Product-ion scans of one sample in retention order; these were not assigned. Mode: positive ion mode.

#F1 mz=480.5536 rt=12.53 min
peakList <- data.frame(mz = c(116.052, 117.060, 159.127, 184.894, 254.293, 285.028, 339.257, 413.337, 439.133, 440.137, 441.132, 443.116, 478.331, 480.549),
  I = c(0.09, 0.11, 0.10, 0.12, 0.09, 0.15, 0.10, 0.09, 0.76, 0.19, 0.50, 0.14, 0.14, 1.00))

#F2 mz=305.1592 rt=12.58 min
peakList <- data.frame(mz = c(120.880, 135.005, 202.062, 227.084, 248.105, 259.236, 262.047, 285.276, 303.144, 303.262, 305.158),
  I = c(0.05, 0.07, 0.06, 0.04, 0.06, 0.07, 0.08, 0.05, 0.04, 0.08, 1.00))

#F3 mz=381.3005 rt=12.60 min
peakList <- data.frame(mz = c(93.069, 173.090, 197.057, 203.027, 214.922, 247.018, 272.198, 307.138, 339.213, 376.715, 377.283, 378.006, 379.299, 381.296),
  I = c(0.06, 0.04, 0.03, 0.04, 0.05, 0.05, 0.04, 0.04, 0.03, 0.03, 0.03, 0.04, 0.04, 1.00))

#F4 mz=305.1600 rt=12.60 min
peakList <- data.frame(mz = c(184.889, 239.100, 264.149, 303.279),
  I = c(0.66, 1.00, 0.90, 0.69))

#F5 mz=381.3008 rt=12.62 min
peakList <- data.frame(mz = c(65.893, 133.037, 158.969, 163.032, 184.895, 226.949, 243.937, 305.237, 315.227, 341.236, 362.195, 364.304, 379.238, 381.296),
  I = c(0.07, 0.05, 0.06, 0.06, 0.05, 0.05, 0.05, 0.06, 0.05, 0.06, 0.05, 0.06, 0.07, 1.00))

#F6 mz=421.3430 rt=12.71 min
peakList <- data.frame(mz = c(111.117, 184.074, 186.087, 188.101, 202.124, 216.902, 247.162, 254.251, 292.296, 311.317, 364.311, 379.718, 405.352, 421.338),
  I = c(0.12, 0.12, 0.10, 0.10, 0.20, 0.11, 0.11, 0.19, 0.10, 0.11, 0.13, 0.14, 0.16, 1.00))

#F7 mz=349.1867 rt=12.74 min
peakList <- data.frame(mz = c(167.994, 170.994, 184.075, 241.210, 260.876, 264.278, 280.886, 309.214, 311.226, 343.822, 347.248, 349.183),
  I = c(0.09, 0.08, 0.11, 0.06, 0.07, 0.08, 0.08, 0.05, 0.07, 0.05, 0.12, 1.00))

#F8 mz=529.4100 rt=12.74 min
peakList <- data.frame(mz = c(159.119, 166.090, 175.038, 226.952, 270.975, 327.910, 394.879, 397.287, 438.362, 461.275, 472.330, 488.377, 527.486, 529.406),
  I = c(0.16, 0.14, 0.17, 0.11, 0.14, 0.16, 0.26, 0.19, 0.14, 0.19, 0.16, 0.12, 0.11, 1.00))

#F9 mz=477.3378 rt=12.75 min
peakList <- data.frame(mz = c(135.008, 173.077, 176.149, 184.071, 256.303, 333.116, 409.007, 413.139, 435.296, 437.367, 440.327, 475.250, 475.319, 477.333),
  I = c(0.34, 0.35, 0.26, 0.25, 0.25, 0.23, 0.27, 0.36, 0.31, 0.27, 0.28, 0.25, 1.00, 0.72))

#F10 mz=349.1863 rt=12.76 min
peakList <- data.frame(mz = c(163.961, 184.074, 185.076, 189.088, 224.181, 251.934, 258.858, 264.270, 309.221, 311.240, 344.823, 347.288, 349.182),
  I = c(0.07, 0.08, 0.09, 0.11, 0.13, 0.10, 0.10, 0.19, 0.10, 0.08, 0.10, 0.08, 1.00))

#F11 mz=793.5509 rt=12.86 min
peakList <- data.frame(mz = c(146.982, 184.072, 340.887, 419.261, 502.495, 542.485, 544.488, 666.482, 725.551, 726.551, 727.569, 730.462, 790.228, 791.545),
  I = c(0.16, 0.42, 0.15, 0.19, 0.21, 1.00, 0.16, 0.63, 0.47, 0.46, 0.18, 0.18, 0.15, 0.22))

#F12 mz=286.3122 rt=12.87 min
peakList <- data.frame(mz = c(105.067, 109.072, 145.103, 149.136, 198.869, 215.141, 217.100, 219.115, 265.159, 268.298, 271.113, 284.295),
  I = c(0.55, 0.78, 0.91, 0.55, 0.57, 0.42, 0.66, 1.00, 0.85, 0.33, 0.85, 0.57))

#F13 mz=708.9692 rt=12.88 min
peakList <- data.frame(mz = c(150.129, 184.073, 185.076, 186.078, 272.244, 302.978, 356.385, 475.948, 528.468, 700.931, 704.557, 705.464, 705.577, 706.584),
  I = c(0.11, 1.00, 0.30, 0.17, 0.12, 0.12, 0.12, 0.11, 0.11, 0.12, 0.18, 0.15, 0.64, 0.14))

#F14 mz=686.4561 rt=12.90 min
peakList <- data.frame(mz = c(121.097, 135.004, 151.134, 226.952, 248.142, 249.187, 307.864, 342.812, 378.804, 498.429, 584.925, 652.385, 660.441, 686.449),
  I = c(0.11, 0.12, 0.13, 0.10, 0.11, 0.11, 0.14, 0.10, 0.10, 0.11, 0.10, 0.10, 0.10, 1.00))

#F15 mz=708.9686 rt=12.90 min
peakList <- data.frame(mz = c(184.074, 185.075, 186.076, 186.163, 216.925, 226.952, 229.200, 474.842, 642.863, 644.026, 704.574, 705.577, 706.590, 708.975),
  I = c(0.97, 0.31, 0.32, 0.11, 0.11, 0.19, 0.12, 0.11, 0.14, 0.15, 0.12, 1.00, 0.19, 0.28))

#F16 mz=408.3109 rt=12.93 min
peakList <- data.frame(mz = c(109.102, 125.000, 135.001, 174.113, 184.074, 185.075, 204.084, 264.233, 264.267, 265.272, 349.302, 380.413, 398.844, 406.403),
  I = c(0.09, 0.11, 0.18, 0.18, 1.00, 0.10, 0.22, 0.10, 0.51, 0.25, 0.12, 0.10, 0.10, 0.09))

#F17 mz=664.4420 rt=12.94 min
peakList <- data.frame(mz = c(209.118, 218.109, 247.024, 255.940, 260.947, 282.242, 309.279, 337.106, 482.379, 524.455, 540.260, 622.033, 641.758, 664.439),
  I = c(0.09, 0.08, 0.08, 0.08, 0.09, 0.08, 0.11, 0.09, 0.08, 0.08, 0.10, 0.08, 0.08, 1.00))

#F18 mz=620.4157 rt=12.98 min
peakList <- data.frame(mz = c(282.326, 300.199, 323.259, 324.252, 455.986, 465.860, 477.991, 539.997, 558.007, 563.509, 604.594, 618.381, 618.539, 620.412),
  I = c(0.06, 0.05, 0.07, 0.06, 0.10, 0.05, 0.15, 0.15, 0.08, 0.05, 0.05, 0.05, 0.06, 1.00))

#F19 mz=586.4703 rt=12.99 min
peakList <- data.frame(mz = c(150.132, 172.112, 215.127, 268.906, 284.293, 285.296, 287.198, 316.865, 379.916, 419.226, 505.170, 515.768, 566.475, 586.466),
  I = c(0.19, 0.30, 0.18, 0.20, 1.00, 0.20, 0.19, 0.18, 0.18, 0.24, 0.17, 0.19, 0.18, 0.69))

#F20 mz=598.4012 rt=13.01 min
peakList <- data.frame(mz = c(96.090, 158.961, 169.159, 177.164, 223.205, 265.960, 283.264, 306.898, 435.330, 579.020, 595.485, 596.334, 596.468, 598.395),
  I = c(0.05, 0.04, 0.04, 0.04, 0.04, 0.04, 0.11, 0.05, 0.04, 0.04, 0.06, 0.04, 0.06, 1.00))

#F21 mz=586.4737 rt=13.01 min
peakList <- data.frame(mz = c(145.103, 150.131, 173.080, 219.086, 226.949, 239.128, 284.293, 286.130, 287.310, 299.139, 312.326, 315.008, 323.228, 419.206),
  I = c(0.13, 0.15, 0.16, 0.14, 0.22, 0.12, 1.00, 0.12, 0.12, 0.29, 0.13, 0.14, 0.12, 0.12))

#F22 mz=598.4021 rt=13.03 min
peakList <- data.frame(mz = c(134.997, 226.951, 266.170, 281.257, 283.265, 297.278, 313.165, 530.860, 550.887, 576.222, 595.432, 595.922, 596.550, 598.397),
  I = c(0.04, 0.09, 0.09, 0.05, 0.07, 0.07, 0.06, 0.05, 0.04, 0.04, 0.07, 0.05, 0.05, 1.00))

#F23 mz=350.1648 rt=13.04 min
peakList <- data.frame(mz = c(95.088, 124.997, 166.982, 167.988, 168.996, 184.074, 216.917, 224.173, 264.267, 265.268, 343.284, 348.298, 348.328, 350.162),
  I = c(0.19, 0.27, 0.20, 0.21, 0.18, 1.00, 0.20, 0.18, 0.41, 0.34, 0.25, 0.19, 0.18, 0.42))

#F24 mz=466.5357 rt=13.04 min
peakList <- data.frame(mz = c(150.127, 184.076, 184.889, 242.288, 261.224, 294.878, 307.198, 309.116, 327.932, 387.197, 410.329, 419.433, 464.323, 466.535),
  I = c(0.12, 0.14, 0.13, 0.12, 0.16, 0.11, 0.12, 0.12, 0.15, 0.11, 0.13, 0.12, 0.12, 1.00))

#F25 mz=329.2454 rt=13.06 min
peakList <- data.frame(mz = c(133.104, 145.096, 151.173, 161.109, 262.122, 284.288, 285.276, 286.167, 286.282, 287.205, 287.298, 304.296, 327.241, 329.242),
  I = c(0.05, 0.08, 0.05, 0.07, 0.06, 0.06, 0.07, 0.05, 0.14, 0.05, 0.06, 0.07, 0.08, 1.00))

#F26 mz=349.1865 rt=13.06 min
peakList <- data.frame(mz = c(120.079, 153.016, 166.984, 184.073, 239.239, 243.934, 264.265, 267.192, 271.093, 306.128, 307.959, 343.284, 347.307, 349.183),
  I = c(0.04, 0.05, 0.04, 0.10, 0.04, 0.07, 0.07, 0.04, 0.05, 0.05, 0.04, 0.06, 0.04, 1.00))

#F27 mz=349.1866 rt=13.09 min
peakList <- data.frame(mz = c(107.967, 147.119, 184.074, 188.069, 239.233, 264.268, 265.049, 265.266, 278.177, 279.094, 307.264, 343.788, 347.222, 349.182),
  I = c(0.08, 0.07, 0.13, 0.05, 0.07, 0.12, 0.05, 0.05, 0.05, 0.07, 0.06, 0.08, 0.05, 1.00))

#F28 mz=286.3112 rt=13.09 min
peakList <- data.frame(mz = c(116.974, 135.003, 147.116, 158.971, 187.166, 217.114, 220.877, 231.878, 257.103, 268.309, 272.126, 284.137, 284.292, 286.308),
  I = c(0.09, 0.05, 0.10, 0.12, 0.09, 0.08, 0.06, 0.09, 0.07, 0.08, 0.06, 0.06, 0.15, 1.00))

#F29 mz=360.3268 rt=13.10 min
peakList <- data.frame(mz = c(115.964, 158.963, 184.072, 185.965, 226.954, 254.874, 289.188, 306.121, 314.842, 320.289, 321.305, 358.278, 358.306, 360.324),
  I = c(0.06, 0.18, 0.07, 0.07, 0.19, 0.06, 0.07, 0.09, 0.06, 0.10, 0.05, 0.05, 0.10, 1.00))

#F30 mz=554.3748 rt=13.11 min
peakList <- data.frame(mz = c(216.926, 226.973, 274.156, 372.897, 401.866, 449.326, 512.348, 543.377, 551.630, 552.379, 552.475, 552.520, 552.624, 554.373),
  I = c(0.16, 0.18, 0.17, 0.16, 0.16, 0.16, 0.15, 0.17, 0.54, 0.17, 0.15, 0.15, 0.21, 1.00))

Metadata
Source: Veillonella sp. 6127
Mass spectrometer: maXis
Material: biofilm extract
Study: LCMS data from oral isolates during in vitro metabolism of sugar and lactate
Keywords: oral bacteria
Accession: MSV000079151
